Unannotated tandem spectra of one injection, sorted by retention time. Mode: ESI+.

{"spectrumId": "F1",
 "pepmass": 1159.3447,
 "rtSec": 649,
 "data": [[1159.3469, 100], [1159.8424, 76], [1159.3276, 66], [1159.3180, 62], [1159.3373, 61], [1159.3661, 52], [1159.8329, 47], [1159.8136, 47], [1159.2988, 24], [1159.7992, 24], [1159.2892, 19], [1159.4143, 14], [1159.6981, 9]]}

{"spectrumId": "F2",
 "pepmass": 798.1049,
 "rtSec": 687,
 "data": [[786.5945, 100], [798.0961, 81], [798.1041, 77], [787.5974, 68], [787.6171, 63], [786.6222, 48], [787.6053, 48], [798.1161, 44], [786.5786, 40], [786.6063, 36], [787.5775, 36]]}

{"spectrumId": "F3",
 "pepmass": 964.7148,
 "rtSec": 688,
 "data": [[964.7007, 100], [964.7183, 85], [178.1219, 8]]}

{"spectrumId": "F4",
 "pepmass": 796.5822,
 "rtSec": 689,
 "data": [[796.5877, 100], [796.5718, 65], [769.5922, 16], [628.5527, 10], [655.5485, 10]]}

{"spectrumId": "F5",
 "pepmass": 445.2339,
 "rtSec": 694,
 "data": [[445.2382, 100], [445.2322, 95], [59.0667, 28], [429.0857, 28], [59.0623, 22], [341.0290, 17], [429.0798, 17], [428.3894, 11]]}

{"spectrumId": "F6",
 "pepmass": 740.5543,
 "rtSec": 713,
 "data": [[740.5471, 100], [740.5548, 93], [305.8890, 7], [309.2664, 7], [429.2355, 7], [627.6724, 7], [657.7042, 7], [659.3431, 7], [665.2517, 7], [680.3616, 7], [681.0693, 7], [681.8845, 7], [687.0632, 7], [688.1191, 7], [688.2340, 7]]}

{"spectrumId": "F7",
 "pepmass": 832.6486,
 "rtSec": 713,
 "data": [[832.6430, 100], [832.6593, 98], [832.6512, 90], [774.5958, 60], [774.5761, 57], [774.6115, 54], [774.6233, 34], [812.6326, 25], [774.6312, 23], [812.5963, 19]]}

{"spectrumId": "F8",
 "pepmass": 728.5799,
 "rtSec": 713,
 "data": [[728.5885, 100], [728.5733, 98], [341.3427, 9], [676.8616, 9], [685.2759, 9], [698.4802, 9], [698.7416, 9]]}

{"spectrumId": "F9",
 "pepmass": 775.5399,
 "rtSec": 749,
 "data": [[775.5456, 100], [775.5338, 38], [184.0748, 4]]}

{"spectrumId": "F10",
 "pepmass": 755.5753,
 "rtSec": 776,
 "data": [[755.5665, 100], [755.5820, 60], [614.5795, 7], [570.5564, 4], [573.9870, 4], [636.5662, 4], [649.7233, 4], [660.0678, 4], [672.7019, 4], [690.2545, 4], [693.8376, 4], [694.2284, 4], [695.8823, 4]]}

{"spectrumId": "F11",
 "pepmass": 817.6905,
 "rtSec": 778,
 "data": [[759.6368, 100], [759.6524, 100], [817.6884, 88], [759.6252, 86], [759.5979, 43], [759.6641, 29]]}

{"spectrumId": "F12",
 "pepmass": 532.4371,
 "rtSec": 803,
 "data": [[515.4117, 100], [515.4213, 55], [532.4350, 49], [515.4053, 45], [515.3956, 34], [329.2170, 17], [515.3860, 15], [329.2221, 15], [329.2119, 13], [329.2067, 12], [143.0121, 7]]}

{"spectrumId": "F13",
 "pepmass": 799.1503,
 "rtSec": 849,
 "data": [[799.1587, 100], [799.1427, 93], [787.6691, 54], [787.6572, 46], [787.6375, 33], [788.6449, 33], [788.6608, 33]]}

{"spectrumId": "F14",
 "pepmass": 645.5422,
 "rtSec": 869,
 "data": [[645.5414, 100], [636.9439, 4]]}

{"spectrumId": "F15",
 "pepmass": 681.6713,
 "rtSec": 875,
 "data": [[681.6647, 100], [681.6758, 87], [59.0599, 6]]}

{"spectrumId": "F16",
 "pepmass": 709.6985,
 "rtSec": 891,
 "data": [[709.7022, 100], [709.6947, 83], [59.0642, 10], [651.6432, 7]]}

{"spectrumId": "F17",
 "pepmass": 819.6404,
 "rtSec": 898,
 "data": [[819.6292, 100], [819.6372, 86], [819.6453, 76], [673.6469, 10], [59.0699, 5]]}

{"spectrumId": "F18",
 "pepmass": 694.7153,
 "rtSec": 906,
 "data": [[694.7236, 100], [694.7125, 75], [59.0632, 7], [59.0676, 7], [59.0589, 3]]}

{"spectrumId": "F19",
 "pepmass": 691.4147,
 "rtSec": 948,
 "data": [[691.4143, 100], [691.4069, 70], [413.2609, 44], [413.2752, 44], [413.2666, 42], [413.2551, 39], [413.2810, 32], [301.1481, 24], [301.1407, 22], [301.1359, 15], [301.1285, 10]]}

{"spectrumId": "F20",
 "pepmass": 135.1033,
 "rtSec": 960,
 "data": [[135.1001, 100], [73.0677, 53], [89.0601, 37], [89.0574, 21], [55.0561, 5], [57.0436, 5], [59.0642, 5], [75.0006, 5], [77.0331, 5]]}

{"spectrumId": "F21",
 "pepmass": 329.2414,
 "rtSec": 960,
 "data": [[329.2417, 100], [329.2365, 70], [252.9967, 40], [252.9922, 30], [174.9936, 25], [176.9898, 25], [251.0028, 25], [252.9877, 25], [98.9851, 15]]}

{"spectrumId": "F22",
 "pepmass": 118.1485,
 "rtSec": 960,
 "data": [[118.1473, 100], [118.1519, 79], [86.0998, 65], [86.0958, 39], [101.1192, 23], [86.1050, 15], [75.0986, 15], [75.1047, 12], [72.0832, 9], [100.1158, 9]]}

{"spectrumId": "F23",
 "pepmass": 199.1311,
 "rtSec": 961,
 "data": [[199.1305, 100], [158.0112, 52], [158.0077, 33], [111.1154, 24], [158.0148, 24], [98.9753, 14], [157.9704, 14], [69.0696, 9], [157.0926, 9], [157.9864, 9]]}

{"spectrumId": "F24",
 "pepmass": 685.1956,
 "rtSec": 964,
 "data": [[685.2106, 100], [685.1995, 96], [685.1884, 70], [685.2217, 48], [685.1773, 37], [685.2365, 30], [685.5546, 30], [685.5768, 30], [685.5472, 26], [685.5842, 26], [685.1699, 22], [685.4103, 22], [685.5990, 19], [685.4954, 14], [685.5324, 14], [685.3918, 11]]}

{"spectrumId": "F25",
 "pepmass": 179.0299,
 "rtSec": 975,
 "data": [[179.0298, 100], [179.0336, 84], [120.9840, 21], [138.0014, 21], [120.9809, 18], [137.9964, 16], [162.0005, 16], [120.9778, 13], [120.9716, 8], [161.9933, 8]]}

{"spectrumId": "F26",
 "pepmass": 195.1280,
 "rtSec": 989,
 "data": [[195.1293, 100], [89.0587, 30], [162.0073, 30], [133.0861, 20], [153.0739, 20], [177.0932, 20], [178.1477, 20]]}

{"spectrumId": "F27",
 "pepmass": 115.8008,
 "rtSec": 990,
 "data": [[74.0978, 100], [72.0842, 6]]}

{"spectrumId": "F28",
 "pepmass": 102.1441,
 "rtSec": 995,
 "data": [[60.0489, 100], [60.0839, 93], [74.0979, 48], [58.0695, 23]]}

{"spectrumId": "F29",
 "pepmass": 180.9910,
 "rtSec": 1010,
 "data": [[139.9964, 100], [180.9913, 82], [122.9699, 63], [139.9998, 63], [139.9931, 54], [122.9762, 46], [122.9793, 46], [122.9856, 46], [163.9968, 37]]}

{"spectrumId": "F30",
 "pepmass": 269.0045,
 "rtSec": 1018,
 "data": [[269.0028, 100], [186.9918, 44], [251.9708, 26], [104.9914, 22], [186.9840, 14], [210.1714, 11]]}

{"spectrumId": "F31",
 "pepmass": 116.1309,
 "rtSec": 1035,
 "data": [[74.0991, 100], [72.0819, 5]]}

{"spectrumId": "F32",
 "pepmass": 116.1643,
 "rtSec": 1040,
 "data": [[74.0980, 100], [72.0809, 6]]}

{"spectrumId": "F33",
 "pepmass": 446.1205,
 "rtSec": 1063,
 "data": [[59.0663, 100], [301.1398, 100], [446.1263, 100], [59.0620, 64], [430.0894, 64]]}

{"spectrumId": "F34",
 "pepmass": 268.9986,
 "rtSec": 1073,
 "data": [[268.9980, 100], [186.9937, 57], [186.9879, 27], [104.9945, 27], [187.0034, 21], [105.0278, 17], [104.9887, 16], [104.9916, 16], [187.0304, 14], [105.0249, 13]]}

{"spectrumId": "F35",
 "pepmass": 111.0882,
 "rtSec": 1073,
 "data": [[111.0872, 100], [83.0632, 53], [83.0014, 36], [68.0495, 17], [69.0685, 17], [69.0732, 17], [70.0690, 17], [82.9989, 17], [55.0594, 9], [56.0535, 9], [70.0264, 9], [83.0568, 9]]}

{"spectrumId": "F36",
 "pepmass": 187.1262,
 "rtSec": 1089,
 "data": [[187.1254, 100], [88.0206, 15], [128.9512, 12], [145.0944, 12], [169.0824, 7], [60.0862, 4], [72.0892, 4]]}

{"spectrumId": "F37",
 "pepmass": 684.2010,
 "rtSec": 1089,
 "data": [[684.2017, 100], [684.2090, 48], [265.2574, 4], [341.0103, 4], [355.0639, 4], [371.2094, 4], [429.0793, 4], [459.6689, 4], [560.8307, 4], [562.7932, 4], [580.7560, 4], [593.9285, 4], [621.2272, 4], [621.8296, 4], [621.9741, 4], [632.3128, 4], [635.9169, 4], [639.8458, 4], [663.2399, 4], [682.0672, 4]]}

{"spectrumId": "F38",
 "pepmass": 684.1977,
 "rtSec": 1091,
 "data": [[684.2056, 100], [429.0881, 12], [341.0102, 6], [355.0665, 6], [560.2923, 6], [560.8376, 6], [561.6543, 6], [561.8116, 6], [578.7558, 6], [580.7493, 6], [581.3998, 6], [591.8542, 6]]}

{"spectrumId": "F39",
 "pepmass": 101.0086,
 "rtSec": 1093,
 "data": [[59.0633, 100], [59.0677, 61], [55.0532, 20], [58.0675, 20], [59.0514, 20], [59.0557, 20], [69.9958, 20]]}

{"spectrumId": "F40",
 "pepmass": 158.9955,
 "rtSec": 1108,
 "data": [[98.9756, 100], [98.9728, 65], [158.9969, 40], [54.9841, 5], [54.9893, 5]]}

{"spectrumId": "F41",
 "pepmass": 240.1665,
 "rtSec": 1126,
 "data": [[240.1658, 100], [127.0858, 50], [180.9767, 38], [127.0826, 24], [156.0782, 24], [198.1314, 24], [59.0482, 12]]}

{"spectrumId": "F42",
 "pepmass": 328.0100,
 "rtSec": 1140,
 "data": [[328.0108, 100], [311.2572, 86], [328.0057, 86], [174.9867, 72], [251.0059, 42], [251.9985, 42], [283.1680, 28], [293.2539, 28]]}

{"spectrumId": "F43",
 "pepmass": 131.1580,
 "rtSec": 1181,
 "data": [[131.1604, 100], [89.0364, 10], [57.0748, 5], [58.0805, 5], [59.0482, 5], [59.0547, 5], [60.0480, 5], [73.0656, 5], [74.0994, 5], [86.0594, 5], [87.1006, 5], [88.0765, 5], [88.1162, 5], [89.0644, 5], [89.1111, 5], [113.0618, 5], [129.0669, 5]]}

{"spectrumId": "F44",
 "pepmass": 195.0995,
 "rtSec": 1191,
 "data": [[89.0591, 100], [177.0899, 65], [177.1162, 65], [59.0612, 32], [76.9565, 32], [111.0561, 32], [116.9634, 32], [125.0757, 32], [133.0865, 32], [135.0660, 32], [178.1160, 32]]}

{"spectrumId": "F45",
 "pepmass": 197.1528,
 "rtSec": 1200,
 "data": [[113.0364, 100], [155.0773, 100], [152.9277, 84], [155.0826, 84], [197.1562, 65]]}

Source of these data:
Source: Homo sapiens
Preparation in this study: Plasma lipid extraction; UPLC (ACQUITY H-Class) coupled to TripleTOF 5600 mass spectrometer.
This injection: material: plasma
Data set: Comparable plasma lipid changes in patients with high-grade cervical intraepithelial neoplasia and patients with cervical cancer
